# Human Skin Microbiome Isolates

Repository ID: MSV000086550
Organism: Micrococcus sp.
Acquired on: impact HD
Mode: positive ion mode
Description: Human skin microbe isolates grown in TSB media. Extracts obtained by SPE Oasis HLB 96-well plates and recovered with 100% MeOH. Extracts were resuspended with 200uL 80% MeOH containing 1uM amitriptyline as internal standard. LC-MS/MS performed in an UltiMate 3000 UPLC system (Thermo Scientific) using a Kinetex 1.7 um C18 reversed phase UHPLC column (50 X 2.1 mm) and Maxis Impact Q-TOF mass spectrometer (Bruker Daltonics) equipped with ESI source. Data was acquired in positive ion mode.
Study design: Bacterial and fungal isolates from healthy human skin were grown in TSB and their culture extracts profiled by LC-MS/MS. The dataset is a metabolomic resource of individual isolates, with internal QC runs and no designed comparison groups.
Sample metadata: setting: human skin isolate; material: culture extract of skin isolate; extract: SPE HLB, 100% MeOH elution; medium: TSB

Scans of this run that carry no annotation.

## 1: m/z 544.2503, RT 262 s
544.2509 100
535.2450 30
535.7440 26
522.2358 15
536.2429 10
526.2388 9
530.2524 9
522.7388 9
526.7382 9
529.2460 7
513.2328 7
513.7310 6
529.7460 6
527.2355 5
504.7221 5
136.0523 5
465.7281 4
530.7524 4
520.7411 4
520.2383 4
514.2313 4
504.2253 3
423.2098 3
505.2208 3
212.2209 3
507.2296 3
536.7479 3
495.7184 3

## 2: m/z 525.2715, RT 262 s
407.2123 100
408.2163 32
212.2190 11
136.0511 10
363.1841 5
409.2189 4
213.2239 2
102.0263 2

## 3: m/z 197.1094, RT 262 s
154.0512 100
98.0306 43
70.0310 42
197.1097 38
124.0853 37
169.1127 30
153.0427 13
141.1154 10
155.0592 10
109.0489 8
98.9462 8
92.9901 8
72.0475 7
152.0804 7
137.0474 6
126.0516 5
111.9980 5
151.0985 5
83.0176 4
123.0658 4
153.0785 4

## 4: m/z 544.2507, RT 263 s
544.2502 100
535.2429 26
535.7426 21
536.2425 14
526.2404 10
522.2396 9
263.1236 8
526.7411 8
513.2280 7
136.0492 7
529.2395 7
520.7399 6
513.7288 6
529.7452 6
70.0319 6
514.2277 6
465.7284 5
517.7338 5
527.2468 5
169.1148 5
522.7353 5
536.7544 4
498.2219 4
537.2394 4
523.2403 4
507.2361 4
466.2351 4
211.1264 4

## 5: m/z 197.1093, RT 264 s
154.0503 100
124.0850 59
98.0308 55
197.1084 50
70.0323 37
169.1118 33
153.0428 17
141.1144 13
134.0350 13
152.0418 13
72.0482 12
135.0384 12
98.9473 11
137.0446 9
180.0795 9
100.0472 8
151.0368 8
130.9800 7
195.0910 7
148.9889 6
92.9912 6
111.9556 6
155.0558 5

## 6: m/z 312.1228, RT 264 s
185.0508 100
167.0385 67
266.1154 49
213.0478 34
248.1026 19
295.0457 19
186.0547 17
168.0410 11
181.0587 9
298.0348 8
148.9889 7
140.0256 7
280.0267 6
267.1165 6
296.0541 5
105.0064 4
207.0248 4
194.0504 4
195.0398 4
130.9768 4
205.0153 3
121.0736 3
95.0559 3
145.0761 3
223.0333 3
131.0595 3
91.0239 3
117.0453 3

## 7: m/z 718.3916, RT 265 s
226.1021 100
136.0508 82
115.0597 76
356.2337 58
226.1999 41
102.0259 36
328.2366 28
718.3917 27
198.1054 26
70.0317 21
231.0819 21
540.7681 19
357.2378 19
84.0127 18
86.0649 17
297.1434 16
470.3183 15
389.1725 14
249.1439 14
541.2714 13
302.1232 13
620.3056 12
709.8852 12
227.1033 12
247.0934 11
338.2231 11
169.0756 10
567.8248 10

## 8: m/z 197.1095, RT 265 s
154.0503 100
98.0304 58
70.0315 57
197.1096 45
124.0861 42
169.1110 26
135.0372 19
153.0434 17
151.0367 16
72.0472 13
152.0434 13
100.0461 12
137.0469 9
98.9472 7
195.0962 7
167.0677 6
152.0848 6
180.0818 6
116.9580 5
134.9709 4
149.0817 4
141.1132 4
112.0817 4
150.9466 4
132.9326 4
130.9762 4
152.9827 4
158.0124 4

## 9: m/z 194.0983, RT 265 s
151.0393 100
134.0350 71
150.0316 30
154.0501 23
179.0734 14
70.0315 13
98.0321 12
169.1117 12
124.0854 11
166.0638 9
141.1165 8
106.0370 6
153.0442 5
107.0206 5
72.0477 4
135.0377 4
152.0440 4
100.0461 4
194.1009 3
180.0813 3
178.0582 3
149.0839 3
135.0224 3
164.0495 3
110.0318 3
111.9996 3
79.0235 3

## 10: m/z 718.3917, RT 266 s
115.0596 100
226.1013 98
136.0516 80
102.0260 45
356.2343 43
226.1998 31
70.0314 28
328.2397 27
231.0811 26
718.3932 23
86.0647 22
198.1053 21
302.1241 20
389.1760 18
101.0414 17
227.1064 17
249.1438 16
710.3840 16
84.0123 14
370.2480 14
540.7679 14
155.0583 13
297.1466 13
141.0779 13
470.3201 12
709.8874 12
541.2688 11
247.0890 11

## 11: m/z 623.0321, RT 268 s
540.0035 100
623.0310 84
477.9846 40
558.0139 33
393.9629 26
475.9890 25
455.9829 22
413.9697 16
415.9659 15
331.9432 14
541.0058 10
351.9520 10
289.9308 7
457.9785 7
373.9559 5
287.9348 5
290.9150 5
333.9408 5
291.9263 5
269.9231 5
125.9655 5
329.9462 4
395.9578 4
353.9471 4
349.9554 4
391.9691 4
559.0146 4

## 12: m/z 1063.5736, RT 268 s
1063.5726 100
1046.5519 69
1045.5662 40
1028.5393 32
1047.5515 32
1029.5309 28
1027.5494 25
1011.5161 18
226.2369 17
1048.5537 16
1010.5302 14
1030.5339 13
483.3522 12
278.1024 12
382.2980 10
646.4158 7
1018.5427 7
320.1118 7
369.3044 7
883.4722 6
136.0505 6
1035.5704 6
1012.5165 6
438.3263 6
570.3851 6
392.1571 5
654.4153 5
768.4526 5

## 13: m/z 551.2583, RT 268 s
551.2569 100
542.7521 23
542.2526 23
549.3721 19
543.2523 12
529.2458 12
533.7462 10
533.2486 9
520.2373 8
536.2598 8
182.0986 8
520.7368 7
229.1381 6
529.7405 6
211.1269 6
537.2625 6
136.0518 6
537.7628 6
534.2446 5
511.2386 5
70.0309 5
527.7377 5
521.2355 5
472.7376 4
511.7352 4
155.0593 4
528.2450 4
514.2392 4

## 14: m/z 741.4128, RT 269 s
425.2240 100
136.0511 59
426.2292 33
226.1010 31
295.1517 29
520.2734 24
115.0598 19
579.2767 16
384.2677 12
503.2427 12
120.0533 11
263.1255 11
132.0781 11
521.2807 10
86.0655 10
389.1769 9
738.4702 8
297.1508 8
137.0532 8
70.0315 8
171.0544 8
498.3541 8
296.1576 7
227.1047 7
661.4213 7
150.9859 7
580.2778 7
189.0685 7

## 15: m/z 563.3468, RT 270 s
182.0970 100
251.1282 56
209.1142 39
432.2466 34
223.1310 31
143.0614 25
145.0768 23
136.0876 21
131.0596 20
181.0818 20
164.0851 19
234.0979 19
183.0995 17
252.1290 16
195.0977 16
174.0705 15
157.0789 14
197.1136 14
119.0590 14
209.0774 14
171.0954 14
159.0938 13
449.2728 13
563.3486 13
233.1154 12
433.2493 12
188.0877 12
169.0800 11

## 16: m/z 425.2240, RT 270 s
425.2228 100
259.0804 17
280.1310 15
130.9762 6
148.9889 4
185.0505 4
260.0841 3
313.1677 3
217.1021 3
314.1728 3
231.1191 2
205.0645 2
259.1154 2
281.1319 2
213.0478 2
300.1553 2
301.1659 2
167.0002 1
163.0515 1
231.0811 1
407.2096 1
149.0325 1
98.9470 1
260.1223 1
262.1157 1
363.2259 1
112.9645 1
315.1802 1

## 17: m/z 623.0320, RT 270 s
540.0039 100
623.0316 89
477.9853 41
558.0155 31
393.9635 24
475.9889 22
455.9825 18
413.9705 14
415.9669 13
331.9437 11
541.0055 9
351.9508 9
289.9301 7
457.9787 6
353.9478 5
373.9586 5
329.9479 5
269.9234 4
333.9403 4
290.9148 4
287.9338 4
309.9400 4
311.9369 4

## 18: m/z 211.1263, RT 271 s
70.0310 100
98.0301 86
154.0508 78
211.1262 66
138.1032 65
114.0635 36
86.0653 31
183.1284 26
153.0459 16
155.1316 16
148.9900 12
127.0620 9
140.0251 8
130.9744 7
166.0998 7
71.0327 7
72.0484 6
112.9649 6
165.1161 6
167.0390 6
140.1188 6
149.0822 5
83.9827 5
110.0391 5
167.1334 5

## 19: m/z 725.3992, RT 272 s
226.1021 100
115.0598 72
136.0511 69
370.2508 59
102.0268 44
240.2163 39
725.4001 33
342.2542 28
198.1053 25
249.1445 19
540.7675 18
86.0648 18
231.0813 17
371.2560 17
389.1754 15
541.2682 14
70.0315 14
84.0129 13
437.1899 13
227.1048 13
716.8936 12
247.0925 12
297.1452 12
101.0417 11
343.2552 11
352.2411 11
717.3926 10
574.8343 10

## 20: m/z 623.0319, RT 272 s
540.0036 100
623.0317 96
477.9846 42
558.0139 36
393.9628 26
475.9896 25
455.9826 23
413.9696 15
415.9662 15
331.9436 14
541.0054 11
351.9515 10
457.9786 7
289.9310 7
353.9477 6
287.9352 6
290.9151 5
373.9579 5
269.9236 5
333.9393 5
125.9655 5
291.9281 4
395.9588 4

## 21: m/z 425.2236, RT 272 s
425.2225 100
259.0794 17
280.1315 16
130.9762 13
148.9888 10
313.1653 5
185.0512 4
205.0647 4
213.0479 4
167.0018 4
285.2313 4
217.1039 3
281.1364 3
259.1152 3
314.1729 2
301.1636 2
300.1528 2
70.0325 2
112.9637 2
231.1210 2
260.0829 2
131.9828 1
98.9470 1
149.0359 1
211.1264 1
289.9349 1
307.9419 1
393.9637 1

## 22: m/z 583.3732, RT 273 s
182.0974 100
253.1441 40
225.1473 21
183.0990 21
136.0876 19
437.1883 17
211.1304 17
251.1285 14
223.1310 14
157.0787 14
209.1146 13
234.0963 12
145.0775 12
164.0851 12
119.0587 10
235.1320 10
143.0614 10
254.1465 10
169.0797 10
270.1714 8
131.0600 7
171.0955 7
155.0621 7
181.0810 7
162.0701 7
384.2459 7
159.0944 6
211.0937 6

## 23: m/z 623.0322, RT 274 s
540.0034 100
623.0314 87
477.9860 40
558.0144 33
393.9637 24
475.9891 21
455.9825 19
413.9694 14
415.9670 12
331.9435 12
351.9512 9
541.0065 8
457.9778 6
373.9554 5
353.9470 5
289.9312 5
291.9262 5
287.9359 5
269.9236 5
395.9599 4
290.9143 4
333.9391 4

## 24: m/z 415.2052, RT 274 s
119.0588 100
135.0565 13
107.0579 10
120.0619 8
91.0232 6
133.0417 3
117.0442 3
182.0936 2

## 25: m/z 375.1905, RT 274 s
375.1904 100
358.1871 94
343.1632 56
359.1906 27
211.0607 17
344.1660 17
319.1252 11
179.0320 7
302.1214 7
360.1877 6
195.0641 5
154.9929 4
345.1631 4
212.0642 3
287.0976 3
320.1289 3
126.9954 2

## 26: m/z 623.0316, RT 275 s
540.0036 100
623.0310 88
477.9845 37
558.0149 32
475.9892 23
393.9625 21
455.9823 20
413.9706 14
415.9661 14
331.9434 11
541.0046 9
351.9502 8
457.9784 6
289.9306 6
353.9474 5
290.9161 5
287.9350 5
329.9482 5
395.9594 4
333.9388 4
373.9562 4
291.9246 4
269.9234 4
478.9797 4

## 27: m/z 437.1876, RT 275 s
437.1877 100
397.1727 79
415.1841 18
398.1762 18
375.1906 7
416.1858 4
358.1866 4
303.1082 4
110.0432 2
435.2645 2
229.1375 2
399.1689 2
376.1931 2
129.0741 2
203.1626 2
70.0309 2
120.0537 2

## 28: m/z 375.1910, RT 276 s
358.1873 100
375.1904 95
343.1635 73
359.1907 29
211.0609 20
344.1665 19
319.1250 11
179.0322 11
302.1219 9
195.0644 6
360.1878 6
154.9930 5
345.1633 5
287.0983 4
315.1318 3
212.0649 3
138.9969 3
194.0563 3
320.1290 3
126.9953 3

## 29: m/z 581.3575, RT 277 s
182.0972 100
253.1436 29
251.1281 23
225.1473 22
223.1307 18
183.0996 17
136.0874 15
145.0775 13
157.0783 13
164.0843 12
211.1299 11
209.1143 11
432.2491 9
171.0951 9
162.0697 9
147.0940 9
169.0798 9
235.1322 8
143.0621 8
119.0582 8
252.1314 8
234.0956 7
159.0944 7
384.2464 7
133.0764 7
197.1138 7
181.0797 6
434.2599 6

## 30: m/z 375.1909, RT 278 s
358.1872 100
375.1908 91
343.1634 69
359.1907 29
211.0610 19
344.1663 19
319.1257 11
179.0322 9
302.1212 8
360.1870 7
154.9934 6
195.0642 6
345.1621 4
287.0979 4
320.1290 3
212.0652 3
315.1308 3
138.9974 3
126.9958 2
194.0576 2

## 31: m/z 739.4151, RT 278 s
226.1022 100
115.0594 53
370.2514 43
136.0504 39
554.7844 31
739.4139 26
240.2173 26
198.1045 25
342.2543 25
102.0256 24
644.0090 22
555.2866 20
231.0809 20
70.0319 16
389.1721 14
620.3062 13
371.2544 13
730.9085 13
731.4071 12
725.9183 11
249.1466 11
555.7903 10
484.3340 10
730.4115 10
227.1053 10
264.1197 8
574.8313 8
169.1145 8

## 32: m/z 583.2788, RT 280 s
485.2987 100
486.3018 45
182.0965 11
441.3079 9
487.3053 8
253.1429 7
225.1475 4
211.1301 3
442.3102 3
169.0796 3
183.0975 2
143.0603 2
147.0932 2
145.0775 2
133.0767 2

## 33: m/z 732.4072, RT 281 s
226.1017 100
136.0509 77
115.0594 75
384.2665 54
102.0262 38
732.4064 37
254.2329 36
356.2700 26
540.7675 26
198.1045 22
70.0316 20
231.0818 19
86.0653 17
249.1443 16
541.2686 16
723.9003 16
227.1047 15
389.1745 15
385.2701 14
723.4019 13
302.1230 12
84.0125 12
620.3077 12
724.3965 12
581.8389 12
169.0755 12
141.0778 11
366.2548 10

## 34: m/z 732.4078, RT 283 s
226.1021 100
115.0595 94
136.0511 81
384.2672 50
102.0263 44
732.4077 34
254.2335 31
356.2704 28
198.1050 23
70.0320 20
389.1733 19
86.0649 18
249.1448 17
231.0814 17
723.8967 17
84.0129 16
385.2689 15
540.7657 14
227.1033 14
169.0761 13
644.0095 13
101.0418 12
541.2672 12
581.8389 12
297.1454 12
247.0935 11
302.1228 11
620.3058 11

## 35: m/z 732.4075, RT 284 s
226.1025 100
115.0596 74
136.0512 58
102.0261 39
384.2661 35
644.0098 26
70.0316 24
254.2331 22
732.4052 21
198.1055 20
231.0812 18
356.2710 17
141.0775 16
389.1752 14
169.0757 14
398.2825 12
540.7679 12
84.0137 12
297.1446 12
302.1237 12
101.0419 11
227.1055 11
723.9013 11
541.2685 10
385.2704 9
579.2690 8
86.0653 8
532.2610 8

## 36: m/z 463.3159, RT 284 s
145.0777 100
159.0941 75
171.0953 68
133.0753 67
183.0966 58
119.0585 57
131.0598 56
197.1126 53
185.1118 51
95.0554 48
157.0786 47
143.0614 43
105.0414 42
195.0976 41
147.0941 35
211.1290 34
107.0579 34
169.0792 34
93.0402 30
199.1308 29
223.1306 27
129.0454 27
307.2316 25
173.1111 25
213.1435 23
155.0632 22
181.0797 22
81.0374 22

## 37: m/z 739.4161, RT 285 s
226.1019 100
115.0596 87
644.0114 59
136.0505 52
102.0256 49
384.2662 48
254.2320 42
547.7746 33
198.1040 31
356.2707 30
739.4126 26
227.1044 22
548.2805 22
389.1783 19
231.0803 17
70.0324 17
385.2725 14
263.1255 14
645.0144 13
366.2566 13
725.4180 13
203.0835 12
539.7719 12
299.2448 12
730.4012 11
623.3220 11
84.0132 10
575.3364 10

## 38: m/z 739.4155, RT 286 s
226.1018 100
115.0595 68
136.0512 68
102.0261 44
739.4142 32
398.2815 29
384.2664 28
198.1062 22
254.2339 19
356.2693 18
231.0814 18
268.2510 18
389.1751 18
70.0316 18
370.2879 17
730.9089 17
644.0162 16
84.0134 15
540.7676 15
541.2690 14
730.4092 13
547.7798 13
249.1451 12
86.0651 12
725.4146 12
385.2708 12
227.1068 11
101.0416 11

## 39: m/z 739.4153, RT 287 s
226.1019 100
115.0594 76
136.0508 73
398.2824 48
102.0262 42
739.4153 32
268.2498 32
370.2879 27
540.7692 21
198.1053 21
389.1743 19
541.2697 17
70.0316 17
399.2858 15
249.1451 14
86.0649 14
84.0133 14
730.9085 13
227.1049 12
231.0815 12
730.4099 11
101.0422 11
588.8494 10
644.0108 10
141.0779 10
579.2783 10
620.3104 10
512.3652 9

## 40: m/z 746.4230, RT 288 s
226.1022 100
115.0592 62
384.2658 40
136.0506 37
102.0263 33
554.7841 29
254.2337 28
198.1056 24
746.4218 24
389.1750 23
356.2709 23
231.0814 20
555.2853 18
227.1049 16
70.0316 15
732.4263 12
620.3062 10
385.2708 10
581.8397 10
737.9179 10
637.3348 9
737.4156 9
237.2059 9
732.9251 9
84.0130 9
582.3390 8
86.0651 8
330.1574 7

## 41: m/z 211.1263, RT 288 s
154.0509 100
211.1261 77
98.0302 75
138.1034 46
70.0306 43
114.0643 41
86.0652 36
183.1288 32
153.0431 17
155.1305 12
110.0331 11
150.0410 10
155.0567 9
167.0371 9
194.1017 8
167.1341 8
96.0522 7
130.9758 7
111.9988 7
197.1122 6
72.0117 6
113.0439 6
168.0380 6
127.0576 6
92.9889 5
148.9879 5
99.0673 5

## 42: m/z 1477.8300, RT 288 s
1477.8273 100
966.4630 11
967.4662 4
968.4667 3
1080.5475 3
949.4354 3
1460.8176 2
1461.8162 2
1459.8254 2
758.3831 2
765.3873 2
1081.5454 2
1449.8086 1
948.4791 1
485.3000 1
226.1014 1
766.3951 1
950.4305 1
980.4675 1
1464.8319 1
765.9026 1
1462.8146 1
951.4453 1
938.4680 1

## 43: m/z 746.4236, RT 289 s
226.1021 100
115.0591 63
136.0513 42
102.0259 31
384.2673 28
198.1046 22
356.2702 21
389.1731 20
254.2328 20
231.0809 19
554.7847 18
746.4217 18
70.0318 17
555.2855 14
227.1043 14
732.4231 10
84.0132 10
385.2704 9
86.0658 8
737.9168 8
398.2825 8
637.3369 8
249.1454 7
620.3065 7
555.7863 7
366.2565 7
732.9278 7
330.1549 7

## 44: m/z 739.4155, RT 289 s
226.1022 100
115.0596 70
136.0509 65
398.2824 41
102.0262 31
739.4141 30
370.2857 30
268.2493 26
198.1048 25
231.0811 17
249.1457 17
540.7693 16
70.0311 16
644.0132 15
389.1755 15
86.0654 14
380.2697 13
399.2864 13
227.1043 11
737.5096 11
541.2715 11
588.8494 11
84.0129 10
620.3068 10
512.3648 10
730.9070 9
302.1235 9
725.9172 9

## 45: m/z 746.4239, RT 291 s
226.1020 100
115.0593 60
136.0505 44
102.0262 27
198.1053 23
389.1739 21
746.4264 20
398.2834 18
384.2672 18
231.0810 18
227.1049 16
70.0318 15
356.2697 14
268.2505 14
554.7840 13
254.2339 13
555.2845 10
370.2872 9
547.7770 8
86.0652 8
582.3456 8
732.4188 8
581.8375 7
697.3892 7
599.2468 7
249.1447 7
620.3069 7
737.9196 6

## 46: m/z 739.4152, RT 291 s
226.1014 100
115.0590 91
136.0508 77
644.0110 62
102.0264 49
398.2841 49
268.2504 42
737.5043 31
399.2888 27
739.4117 27
198.1037 23
249.1440 22
370.2868 22
620.3068 21
86.0648 20
637.3368 19
380.2653 18
70.0319 18
302.1251 18
227.1034 17
389.1752 17
540.7674 17
231.0799 15
84.0121 15
247.0900 15
101.0428 14
541.2712 14
730.9147 12

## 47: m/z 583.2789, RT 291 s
485.2971 100
486.2986 53
155.0571 11
110.0435 11
70.0326 10
171.0555 9
169.1147 9
483.2784 8
263.1238 7
558.0193 7
437.1873 6
181.0818 6
197.1105 6
441.3073 6
130.9765 5
120.0524 5
442.3065 5
487.2970 5
143.0570 5
255.2157 5
371.2214 5
211.1274 5
170.1130 5
248.1336 4
182.0991 4
581.3599 4
102.0269 4
165.0317 4

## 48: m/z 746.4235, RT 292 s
226.1019 100
115.0592 72
136.0510 46
102.0261 31
398.2821 30
198.1054 26
231.0827 22
70.0314 20
268.2493 17
746.4230 17
389.1745 15
227.1046 15
370.2859 15
384.2656 12
84.0125 12
547.7722 11
249.1435 11
620.3098 10
548.2841 10
247.0932 9
254.2372 8
732.9299 8
316.1385 8
737.9175 8
380.2715 8
548.7763 8
554.7822 7
593.2984 7

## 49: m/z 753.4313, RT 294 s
226.1024 100
115.0597 61
136.0509 39
398.2838 33
102.0266 27
554.7845 24
198.1053 23
268.2498 22
370.2874 21
389.1740 20
231.0813 19
753.4309 19
555.2878 18
227.1044 13
70.0314 13
588.8441 12
399.2853 11
555.7870 10
637.3354 10
744.9207 10
589.3513 9
620.3085 9
546.2745 9
744.4223 9
739.9340 8
739.4310 8
84.0131 8
512.3688 7

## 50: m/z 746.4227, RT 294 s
226.1020 100
115.0594 74
136.0512 40
102.0271 33
398.2828 25
198.1059 22
599.2454 19
268.2518 19
743.3895 19
249.1468 17
384.2657 16
744.3912 16
231.0842 16
547.7772 15
70.0300 15
86.0660 14
370.2885 13
227.1066 13
746.4178 13
732.4216 12
389.1756 11
201.1054 11
84.0131 11
620.3033 11
263.1267 10
582.3337 9
155.0598 9
171.0539 9

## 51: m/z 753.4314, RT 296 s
226.1026 100
115.0596 52
136.0513 34
398.2819 33
102.0258 30
198.1049 24
268.2513 22
554.7858 20
389.1757 19
370.2859 17
231.0812 16
753.4280 15
555.2851 13
399.2853 13
227.1056 13
70.0318 12
86.0651 11
744.9234 10
620.3080 10
637.3348 9
588.8503 8
555.7867 8
247.0916 7
330.1559 7
249.1456 7
739.4330 7
739.9335 7
264.1230 6
